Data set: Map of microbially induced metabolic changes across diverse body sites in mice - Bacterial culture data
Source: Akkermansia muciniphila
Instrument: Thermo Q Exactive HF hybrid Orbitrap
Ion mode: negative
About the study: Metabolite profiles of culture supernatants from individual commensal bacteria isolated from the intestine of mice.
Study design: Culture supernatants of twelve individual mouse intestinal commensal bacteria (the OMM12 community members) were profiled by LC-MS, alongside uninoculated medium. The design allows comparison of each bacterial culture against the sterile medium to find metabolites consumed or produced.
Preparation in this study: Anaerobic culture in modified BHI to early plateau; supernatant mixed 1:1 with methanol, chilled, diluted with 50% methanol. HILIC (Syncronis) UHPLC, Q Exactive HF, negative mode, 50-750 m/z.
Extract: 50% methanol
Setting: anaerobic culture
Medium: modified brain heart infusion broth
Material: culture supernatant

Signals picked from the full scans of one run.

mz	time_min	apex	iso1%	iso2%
393.186	4.26	1.2e4	-	-
88.040	4.27	7.2e4	-	-
131.046	4.27	4.6e4	-	-
303.919	4.27	3.6e4	-	-
313.175	4.27	1.3e4	-	-
210.020	4.27	1.2e4	-	-
118.924	4.28	7.0e4	-	-
114.934	4.28	4.4e4	-	-
85.999	4.28	3.4e4	-	-
311.108	4.28	3.2e4	-	-
308.097	4.28	2.7e4	-	-
179.100	4.28	2.1e4	-	-
172.946	4.28	1.9e4	-	-
239.996	4.28	1.6e4	-	-
229.951	4.29	9.6e4	-	-
244.967	4.29	7.8e4	-	-
168.989	4.29	4.6e4	-	-
366.107	4.29	2.3e4	-	-
212.055	4.29	2.2e4	-	-
424.029	4.29	2.2e4	-	-
183.029	4.29	2.1e4	-	-
139.039	4.29	1.9e4	-	-
151.996	4.29	1.8e4	-	-
332.004	4.29	1.3e4	-	-
180.972	4.29	1.3e4	-	-
198.087	4.30	4.5e4	-	-
212.978	4.30	3.4e4	-	-
225.913	4.30	3.1e4	-	-
334.998	4.30	3.0e4	25	-
187.013	4.30	2.5e4	-	-
97.931	4.30	2.2e4	-	-
213.016	4.30	1.8e4	-	-
79.957	4.30	1.3e4	-	-
95.050	4.30	1.3e4	-	-
202.071	4.31	9.5e4	-	-
228.980	4.31	5.6e4	-	-
461.107	4.31	4.3e4	26	-
169.047	4.31	4.3e4	-	-
155.951	4.31	4.0e4	-	-
241.068	4.31	3.3e4	-	-
281.099	4.31	2.9e4	-	-
157.870	4.31	2.9e4	-	-
184.934	4.31	2.5e4	-	-
414.160	4.31	2.4e4	-	-
101.060	4.31	2.3e4	-	-
236.053	4.31	2.2e4	-	-
452.151	4.31	1.6e4	-	-
269.982	4.31	1.4e4	-	-
520.249	4.31	1.2e4	-	-
274.985	4.32	4.7e4	-	-
425.202	4.32	2.3e4	-	-
283.128	4.32	1.8e4	-	-
189.010	4.32	1.2e4	-	-
367.103	4.33	1.1e5	14	-
214.071	4.33	3.5e4	-	-
121.971	4.33	2.8e4	-	-
366.013	4.33	2.3e4	-	-
394.000	4.33	2.2e4	-	-
454.137	4.33	2.1e4	-	-
245.077	4.33	1.7e4	-	-
421.031	4.33	1.6e4	-	-
283.998	4.33	1.3e4	-	-
313.091	4.35	4.1e4	-	-
170.045	4.35	4.1e4	-	-
329.083	4.35	2.8e4	-	-
129.028	4.35	2.0e4	-	-
89.009	4.35	2.0e4	-	-
342.104	4.35	1.5e4	-	-
165.018	4.36	8.9e4	8	-
425.239	4.36	6.6e4	28	-
157.871	4.36	4.7e4	-	-
121.029	4.36	3.9e4	-	-
237.039	4.36	3.2e4	-	-
259.128	4.36	2.9e4	-	-
120.979	4.36	1.4e4	-	-
276.076	4.36	1.2e4	-	-
146.045	4.37	8.4e4	-	-
314.098	4.37	7.5e4	14	-
297.069	4.37	6.8e4	13	-
496.177	4.37	5.6e4	24	-
459.171	4.37	4.2e4	-	-
134.865	4.37	3.2e4	-	-
200.055	4.37	1.8e4	-	-
287.040	4.37	1.6e4	-	-
278.159	4.37	1.3e4	-	-
251.064	4.37	1.3e4	-	-
139.003	4.38	6.6e4	-	-
300.097	4.38	6.5e4	-	-
372.158	4.38	3.6e4	15	-
336.080	4.38	3.3e4	-	-
329.006	4.38	2.8e4	-	-
381.126	4.38	1.6e4	-	-
341.095	4.38	1.2e4	-	-
277.072	4.39	6.3e4	-	-
298.128	4.39	4.6e4	-	-
283.067	4.39	3.5e4	-	-
265.058	4.39	1.6e4	-	-
514.187	4.39	1.3e4	-	-
132.867	4.40	9.4e4	-	-
134.864	4.40	5.7e4	-	-
249.807	4.40	4.2e4	-	-
136.862	4.40	2.5e4	-	-
262.038	4.40	2.0e4	-	-
135.060	4.41	1.5e4	-	-
114.055	4.42	5.6e4	-	-
372.095	4.42	4.1e4	-	-
374.170	4.42	2.6e4	-	-
161.997	4.42	1.5e4	-	-
228.797	4.42	1.4e4	-	-
243.061	4.44	6.6e4	11	-
316.897	4.44	5.9e4	-	-
203.018	4.44	4.5e4	-	-
318.894	4.44	3.9e4	-	-
162.982	4.44	2.8e4	-	-
168.989	4.44	2.6e4	-	-
291.957	4.44	2.5e4	-	-
260.020	4.44	1.9e4	-	-
171.007	4.44	1.5e4	-	-
171.029	4.44	1.4e4	-	-
181.036	4.44	1.3e4	-	-
118.992	4.44	1.3e4	-	-
234.955	4.44	1.2e4	-	-
136.028	4.45	4.9e4	-	-
92.025	4.45	4.9e4	-	-
158.045	4.45	3.2e4	-	-
190.071	4.45	2.0e4	-	-
226.082	4.45	2.0e4	-	-
220.047	4.45	1.8e4	-	-
362.147	4.46	9.0e4	14	27
411.187	4.46	4.8e4	-	-
426.095	4.46	1.5e4	-	-
389.166	4.47	2.9e4	-	-
568.296	4.47	2.5e4	-	-
394.158	4.47	1.5e4	-	-
144.943	4.47	1.4e4	-	-
421.181	4.48	6.7e4	-	-
483.244	4.48	3.2e4	-	-
341.043	4.48	2.6e4	-	-
188.932	4.48	1.8e4	-	-
144.030	4.49	9.6e4	-	-
159.029	4.49	7.8e4	-	-
185.949	4.49	4.6e4	-	-
277.095	4.49	3.8e4	-	-
199.108	4.49	3.4e4	-	-
89.040	4.49	2.0e4	-	-
312.074	4.49	1.8e4	-	-
157.871	4.51	5.7e4	-	-
322.103	4.51	3.9e4	17	-
361.114	4.51	1.6e4	-	-
238.128	4.51	1.4e4	-	-
159.869	4.52	1.8e4	-	-
250.071	4.52	1.4e4	-	-
220.813	4.53	1.0e5	-	-
157.872	4.54	6.3e4	-	-
267.855	4.54	2.5e4	-	-
251.077	4.54	1.6e4	-	-
115.020	4.54	1.5e4	-	-
113.988	4.54	1.4e4	-	-
374.129	4.54	1.3e4	-	-
214.082	4.55	1.3e5	10	-
218.816	4.55	1.0e5	-	-
185.949	4.55	5.2e4	-	-
102.948	4.55	4.9e4	-	-
157.036	4.55	4.9e4	-	-
102.956	4.55	3.5e4	-	-
244.849	4.55	3.3e4	-	-
369.114	4.55	3.1e4	-	-
246.846	4.55	3.1e4	-	-
222.810	4.55	2.4e4	-	-
443.190	4.55	2.0e4	-	-
180.899	4.55	1.8e4	-	-
284.098	4.55	1.4e4	-	-
258.914	4.55	1.2e4	-	-
339.198	4.57	3.9e4	20	-
151.060	4.57	3.8e4	-	-
331.103	4.57	1.4e4	-	-
416.165	4.57	1.2e4	-	-
113.035	4.58	6.5e4	-	-
143.045	4.58	2.4e4	-	-
330.003	4.58	1.6e4	-	-
298.176	4.58	1.4e4	-	-
202.035	4.59	7.1e4	-	-
325.183	4.59	6.6e4	18	-
255.821	4.59	2.4e4	-	-
263.100	4.59	1.5e4	-	-
89.009	4.59	1.5e4	-	-
129.082	4.59	1.4e4	-	-
129.028	4.59	1.2e4	-	-
421.181	4.60	1.2e5	17	-
173.056	4.60	9.9e4	-	-
201.956	4.60	8.5e4	-	-
341.043	4.60	8.0e4	15	-
348.116	4.60	6.3e4	17	-
326.095	4.60	5.9e4	10	-
197.129	4.60	4.8e4	-	-
401.959	4.60	4.5e4	-	-
403.956	4.60	4.5e4	-	-
371.181	4.60	4.2e4	20	-
242.115	4.60	3.9e4	-	-
299.076	4.60	3.6e4	-	-
